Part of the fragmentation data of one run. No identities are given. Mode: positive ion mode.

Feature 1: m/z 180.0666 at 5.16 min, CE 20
105.0342 999

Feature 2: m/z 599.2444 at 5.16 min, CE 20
150.0578 60
153.0664 469
299.1388 999
300.1418 173
301.1183 141
303.1335 245
313.1544 215
464.2855 441
465.2881 148
597.2368 74
597.2722 89
599.2490 219

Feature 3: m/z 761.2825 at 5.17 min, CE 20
89.0594 63
103.0759 41
133.0864 80
299.1390 261
300.1398 43
313.1543 78
315.1335 336
316.1355 48
475.1711 999
476.1768 286
477.1834 134
759.2874 567

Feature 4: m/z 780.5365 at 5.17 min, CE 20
89.0597 125
133.0845 125
333.1448 999
334.1464 200

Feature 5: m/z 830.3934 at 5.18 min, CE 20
89.0602 221
133.0858 146
301.1172 999
302.1200 154
750.4376 169

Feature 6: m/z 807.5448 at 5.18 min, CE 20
89.0604 999
133.0879 876

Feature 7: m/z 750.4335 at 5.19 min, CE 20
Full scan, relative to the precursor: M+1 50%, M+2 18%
299.1383 126
301.1179 999
302.1202 186
750.4323 85

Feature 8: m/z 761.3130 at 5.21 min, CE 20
89.0603 56
133.0867 50
299.1386 198
300.1404 48
313.1543 86
315.1336 393
475.1713 999
476.1758 313
477.1829 125
759.2888 511
761.3024 472

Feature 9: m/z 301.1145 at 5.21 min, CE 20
227.1187 382
255.1118 999
256.1143 228
283.1073 226
299.1390 799
301.1173 603

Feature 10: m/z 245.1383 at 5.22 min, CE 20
84.0442 248
130.0500 999

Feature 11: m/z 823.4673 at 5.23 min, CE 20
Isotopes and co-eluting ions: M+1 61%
89.0595 92
374.1513 999
375.1544 301
376.1581 63

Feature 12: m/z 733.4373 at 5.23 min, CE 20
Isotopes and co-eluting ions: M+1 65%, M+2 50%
89.0598 268
133.0859 259
284.1148 889
285.1228 999
286.1245 196
301.1199 108

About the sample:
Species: Homo sapiens
Acquired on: Bruker Impact II QqTOF
Study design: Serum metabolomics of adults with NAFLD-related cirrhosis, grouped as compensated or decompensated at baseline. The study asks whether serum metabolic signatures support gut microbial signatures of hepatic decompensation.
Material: serum
Method: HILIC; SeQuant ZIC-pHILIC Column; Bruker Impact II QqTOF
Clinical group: decompensated NAFLD-related cirrhosis
Sample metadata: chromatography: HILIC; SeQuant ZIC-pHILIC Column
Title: Cirrhosis-related metabolomics study
